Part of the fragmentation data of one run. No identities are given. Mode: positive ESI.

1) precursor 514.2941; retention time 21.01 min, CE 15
455.2226[999] 514.2925[884] 454.2347[261] 488.9886[193] 428.2325[161] 456.2315[155] 204.1621[134] 186.1310[133] 204.1375[132] 311.1503[130] 204.1437[116] 112.0754[109] 238.1057[109] 440.0842[107] 246.1780[100] 457.2243[96] 94.0611[95] 336.2045[93] 301.1269[90] 294.3188[87] 149.0936[84] 457.3524[84]

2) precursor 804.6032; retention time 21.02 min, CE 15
804.6093[999] 804.5955[436] 89.0609[341] 105.0706[259] 489.4344[181] 746.4629[150] 787.5624[148] 747.4868[143] 243.2315[142] 728.3810[123] 745.9429[123] 747.4695[121] 407.1544[115] 73.0657[105] 481.3705[93] 130.0965[86] 580.1237[86] 752.8822[84] 625.4360[74] 465.1679[72] 745.3071[72] 788.2739[72]

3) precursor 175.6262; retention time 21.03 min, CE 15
150.9668[999] 164.0960[907] 143.1201[692] 100.9270[475] 83.0692[461] 136.0193[461] 65.0383[230]

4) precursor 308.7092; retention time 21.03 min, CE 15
249.1572[999] 279.1761[780] 304.7773[696] 251.1367[602] 249.1648[531] 142.0796[452] 146.0895[445] 167.0962[408] 180.0998[401] 266.1880[389] 281.1479[383] 209.1458[370] 248.9887[370] 230.1172[358] 122.0663[345] 227.1481[326] 250.2208[320] 271.1565[320] 137.1149[301] 182.1230[289] 85.0784[263] 261.1651[257]

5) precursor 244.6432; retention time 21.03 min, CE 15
191.0051[999] 219.1712[898] 153.0711[796] 139.0977[739] 209.0128[695] 207.0360[608] 118.9987[565] 124.0783[521] 191.0784[388] 162.0911[288] 166.0886[275] 143.1169[241] 204.9566[232] 188.1112[217] 91.0560[216]

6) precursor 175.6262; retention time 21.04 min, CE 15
123.0678[999] 149.0631[919] 109.0115[435] 137.0622[274]

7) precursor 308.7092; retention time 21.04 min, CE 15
252.1396[999] 159.0831[896] 249.1602[865] 134.9939[803] 155.0024[752] 196.1554[711] 123.0564[628] 208.1600[628] 216.8645[628] 141.0810[598] 127.1207[546] 121.0669[536] 148.1126[515] 164.1080[515] 210.1549[463] 252.9474[453] 263.2155[422] 305.1818[422] 112.0750[418] 237.1445[412] 151.0952[402] 230.1536[402]

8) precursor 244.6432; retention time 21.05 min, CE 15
189.1198[999] 160.1237[792] 207.0317[670] 193.1339[634] 191.0018[585] 193.0954[439] 164.9696[341] 105.0681[305] 121.0636[305] 153.0540[268] 225.0438[256] 81.0348[231] 90.0311[231] 162.9688[219] 162.0588[207] 222.1460[195] 132.0935[183]

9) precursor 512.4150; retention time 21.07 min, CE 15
455.2209[999] 454.2325[570] 456.2284[253] 204.1422[216] 455.7414[186] 165.1026[173] 261.1617[131] 307.1993[118] 464.3625[112] 317.1854[105] 238.2520[104] 371.9841[104] 481.2318[104] 176.0806[99] 107.0863[95] 386.8997[88] 428.2255[88] 207.0668[87] 453.2043[82] 454.2118[81] 264.1062[81] 249.1649[74]

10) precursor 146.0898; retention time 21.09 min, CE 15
70.0616[999] 95.8650[974] 121.0378[679] 105.0320[493] 74.0742[481] 133.0826[419] 90.0573[358] 71.0535[321] 68.8798[319] 120.9168[259] 82.9380[222] 96.0650[210] 122.0762[197] 53.9917[185]

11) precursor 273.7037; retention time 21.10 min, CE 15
180.1060[999] 155.0966[754] 143.1180[699] 149.0634[671] 252.1260[664] 201.1260[643] 112.0762[587] 182.1418[559] 215.1345[510] 150.0889[454] 93.0701[440] 134.0990[426] 110.0945[419] 189.1385[398] 173.1131[384] 155.0900[368] 226.1336[342] 93.0365[321] 126.0928[300] 173.0977[286] 77.0390[280] 120.0844[280]

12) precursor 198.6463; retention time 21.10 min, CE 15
140.0869[999] 99.0861[692] 78.9359[415] 168.0959[400] 113.9805[307]

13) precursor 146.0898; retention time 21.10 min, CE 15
81.0726[999] 106.6055[777] 67.1749[583] 60.0858[527] 124.5904[463] 118.9534[416]

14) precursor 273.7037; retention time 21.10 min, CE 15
121.0661[999] 252.1266[482] 178.1213[474] 148.1138[444] 78.9842[437] 244.1696[414] 253.1300[407] 122.0834[370] 146.0635[370] 245.1044[370] 218.1185[348] 170.0993[340] 143.1194[311] 206.1186[303] 260.1685[296] 150.0573[289] 174.0748[289] 134.0977[281] 179.0900[266] 194.9763[266] 150.0760[266] 67.0170[259]

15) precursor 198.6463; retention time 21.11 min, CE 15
97.8837[999] 134.9586[821] 143.1195[799] 98.9608[755] 130.0875[577] 77.9660[440] 88.0410[439]

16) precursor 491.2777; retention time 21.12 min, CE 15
432.2039[999] 294.1711[311] 491.2786[239] 433.2073[193] 414.1951[161] 126.0573[81] 295.1732[69] 386.2004[57] 276.1641[57] 163.1112[56] 93.0705[49] 219.1035[44] 276.1577[41] 434.2031[39] 429.2749[35] 435.2039[33] 220.1341[33] 434.3604[33] 180.1010[32] 299.9901[26] 105.0690[25] 378.6921[25]

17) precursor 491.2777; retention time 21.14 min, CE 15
432.2052[999] 491.2783[388] 294.1694[321] 433.2057[197] 414.1932[147] 433.2157[78] 434.2063[76] 276.1600[71] 248.1696[63] 196.1332[54] 435.2003[52] 230.1556[50] 266.9977[49] 125.1090[43] 191.1060[40] 312.1800[39] 153.1147[35] 96.0572[34] 312.1875[33] 166.0861[33] 218.1572[33] 298.1140[32]

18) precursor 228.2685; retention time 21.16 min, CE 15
228.2696[999] 127.0849[409] 192.9836[389] 208.1321[281] 104.0491[260] 140.0662[244] 89.0280[222] 200.7797[217] 222.1146[207] 142.1197[202] 117.0704[191] 212.9684[175] 138.0587[164] 88.9745[154] 164.0700[133] 107.0852[122] 97.0757[117] 180.1416[111] 72.0904[101] 192.0003[85]

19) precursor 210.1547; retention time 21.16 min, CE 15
162.0412[999] 111.1126[743] 139.1543[589] 112.0734[512] 166.0750[487] 160.1021[482] 162.1301[425]

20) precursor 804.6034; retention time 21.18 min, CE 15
804.5998[999] 352.2177[250] 210.0346[236] 692.1590[234] 654.3459[219] 497.8150[187] 497.1744[173] 358.1328[170] 746.4723[167] 130.1390[166] 210.9887[166] 344.0015[162] 420.1860[158] 558.9346[151] 581.4377[151] 638.8588[147] 596.2772[143] 584.4781[141] 426.8725[137] 790.6013[137] 468.4012[135] 350.9377[126]

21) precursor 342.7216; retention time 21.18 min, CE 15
212.1465[999] 285.1475[984] 245.1430[892] 315.2021[852] 136.0791[835] 324.2815[778] 138.9536[766] 212.1523[757] 218.0854[743] 279.7268[743] 316.3475[709] 159.0484[652] 224.1361[618] 86.0954[606] 180.0326[583] 243.1325[560] 247.1439[526] 312.7088[526] 180.1144[515] 299.2055[480] 181.1178[480] 313.1868[469]

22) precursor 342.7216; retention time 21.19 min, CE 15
313.1815[999] 293.3533[977] 313.1876[879] 78.9852[700] 112.0723[593] 244.1684[554] 145.0872[531] 314.1873[531] 315.1909[516] 283.1634[485] 335.0809[477] 125.0445[462] 313.6873[454] 153.0057[385] 176.0046[385] 293.1897[385] 323.8105[385] 171.1178[377] 193.9848[369] 173.0617[354] 176.0389[354] 226.1150[346]

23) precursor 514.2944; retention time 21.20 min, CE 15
514.2929[999] 455.2210[870] 176.1457[346] 454.2368[332] 456.2275[293] 152.1095[157] 457.2231[145] 317.1817[136] 249.1618[134] 300.7436[121] 178.0887[119] 292.1833[117] 454.2436[116] 289.1845[110] 294.2178[104] 254.1429[102] 257.0851[100] 428.2250[100] 427.2351[95] 295.1093[90] 415.2261[90] 133.0874[88]

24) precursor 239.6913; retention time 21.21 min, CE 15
117.1397[999] 210.1582[948] 137.0707[908] 210.1523[828] 211.1566[768] 179.1203[694] 204.0788[663] 193.0961[564] 143.1168[549] 221.1632[549] 112.1116[541] 177.8238[541] 145.1174[526] 105.0682[511] 177.0978[496] 118.9990[488] 57.0396[465] 140.9174[465] 211.1661[445] 81.0719[435] 181.1018[435] 106.0308[420]

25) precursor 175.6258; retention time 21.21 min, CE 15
152.0634[999] 132.0821[607] 119.0842[455] 122.0806[278] 132.0681[177]

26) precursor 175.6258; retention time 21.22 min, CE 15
150.0567[999] 158.0934[627] 136.0193[554]

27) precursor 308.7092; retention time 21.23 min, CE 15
249.1617[999] 146.0885[807] 153.0033[729] 193.1350[677] 250.1419[658] 109.1031[523] 206.1167[507] 112.0792[428] 250.9679[420] 251.1408[420] 99.9282[412] 250.1586[389] 282.1535[389] 214.0884[380] 259.9562[380] 131.1307[365] 210.1328[365] 227.1658[349] 243.9955[341] 223.1026[333] 96.9552[309] 278.1908[309]

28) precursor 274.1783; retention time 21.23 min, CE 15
244.1632[999] 178.1208[957] 182.1139[872] 152.0902[786] 130.0756[712] 140.0700[659] 215.1078[627] 121.0667[574] 252.1207[553] 220.2118[500] 201.1248[478] 224.1277[468] 245.1599[468] 208.1226[414] 155.0948[383] 178.0513[383] 154.0730[372] 183.1178[372] 246.1558[372] 154.0834[361] 81.0332[351] 252.1292[351]

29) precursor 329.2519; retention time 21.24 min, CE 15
272.1386[999] 301.6740[930] 204.0862[872] 78.9866[741] 188.8337[718] 204.7687[648] 121.0636[640] 110.0591[617] 306.2994[617] 115.0558[593] 224.1053[590] 206.0957[585] 117.1398[578] 166.0898[570] 258.7942[570] 156.0901[531] 143.9250[500] 192.0980[476] 302.1602[476] 270.8728[460] 302.6746[460] 212.1434[453]

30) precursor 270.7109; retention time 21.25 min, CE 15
241.1727[999] 160.1270[932] 112.0760[910] 118.0647[766] 77.0401[655] 208.0974[633] 202.1241[555] 121.0666[554] 254.2823[544] 107.0506[526] 125.0982[522] 212.1275[510] 266.2194[510] 215.1493[488] 253.1586[477] 205.9678[433] 232.1336[433] 135.0802[421] 131.0690[411] 244.1646[389] 135.1158[377] 229.1288[377]

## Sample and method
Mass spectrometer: Waters SYNAPT G2-S
